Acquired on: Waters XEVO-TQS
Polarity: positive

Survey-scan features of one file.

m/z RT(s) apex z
162.265 57 3.8e6 -
123.990 57 3.7e6 -
564.345 57 3.2e6 -
115.989 57 2.9e6 -
98.324 58 3.8e6 -
103.764 58 3.6e6 -
148.376 58 3.6e6 -
177.434 58 3.4e6 -
124.182 58 3.4e6 -
165.273 58 3.2e6 -
198.812 59 3.6e6 -
301.092 59 3.2e6 -
198.620 60 3.8e6 -
164.377 60 3.8e6 -
198.556 60 3.0e6 -
101.908 60 2.9e6 -
129.686 61 3.5e6 -
87.827 61 3.0e6 -
127.574 62 3.7e6 -
110.485 62 3.1e6 -
218.910 63 3.7e6 -
111.317 63 3.6e6 -
142.295 63 3.3e6 -
119.190 63 3.1e6 -
159.897 63 3.0e6 -
143.768 64 3.0e6 -
143.191 65 3.8e6 -
140.759 65 3.7e6 -
144.792 66 3.4e6 -
181.915 66 3.1e6 -
87.699 66 3.1e6 -
88.147 67 3.1e6 -
143.832 67 3.0e6 -
178.074 69 3.8e6 -
118.998 70 3.8e6 -
145.112 70 3.8e6 -
144.536 70 3.6e6 -
283.043 70 3.5e6 -
133.655 71 3.6e6 -
199.068 71 3.5e6 -
140.375 71 3.4e6 -
132.823 71 3.0e6 -
301.028 72 3.8e6 -
116.053 72 3.5e6 -
123.606 73 3.9e6 -
141.399 73 3.6e6 -
301.092 73 3.5e6 -
218.974 73 3.0e6 -
283.107 74 3.7e6 -
115.861 74 3.3e6 -
181.275 74 2.7e6 -
87.379 75 3.7e6 -
132.951 75 3.3e6 -
145.176 75 3.1e6 -
198.684 75 3.0e6 -
117.589 76 3.7e6 -
563.577 76 3.4e6 -
300.516 76 3.4e6 -
181.915 76 3.3e6 -
129.686 76 3.2e6 -
99.924 76 2.6e6 -
142.231 77 3.8e6 -
181.979 77 3.4e6 -
300.580 77 3.3e6 -
180.378 78 3.9e6 -
60.625 78 3.6e6 -
181.723 78 3.5e6 -
133.015 78 3.2e6 -
103.828 78 3.1e6 -
300.644 78 2.8e6 -
130.006 79 3.8e6 -
103.892 79 3.7e6 -
128.214 79 3.5e6 -
129.750 79 3.2e6 -
143.960 79 3.2e6 -
100.116 79 3.1e6 -
141.015 79 3.1e6 -
100.052 80 3.7e6 -
127.702 80 3.7e6 -
157.337 80 3.6e6 -
103.956 80 3.6e6 -
140.695 80 3.4e6 -
99.796 80 3.2e6 -
123.734 81 3.6e6 -
104.020 81 3.6e6 -
119.318 81 3.5e6 -
55.696 81 3.0e6 -
131.991 81 2.8e6 -
140.951 82 3.8e6 -
143.576 82 3.0e6 -
118.806 83 3.5e6 -
190.811 83 3.1e6 -
162.265 84 3.7e6 -
88.019 84 3.5e6 -
123.990 86 3.6e6 -
157.017 86 3.6e6 -
145.048 86 3.5e6 -
181.851 86 3.4e6 -
194.076 86 3.2e6 -
119.126 87 3.7e6 -
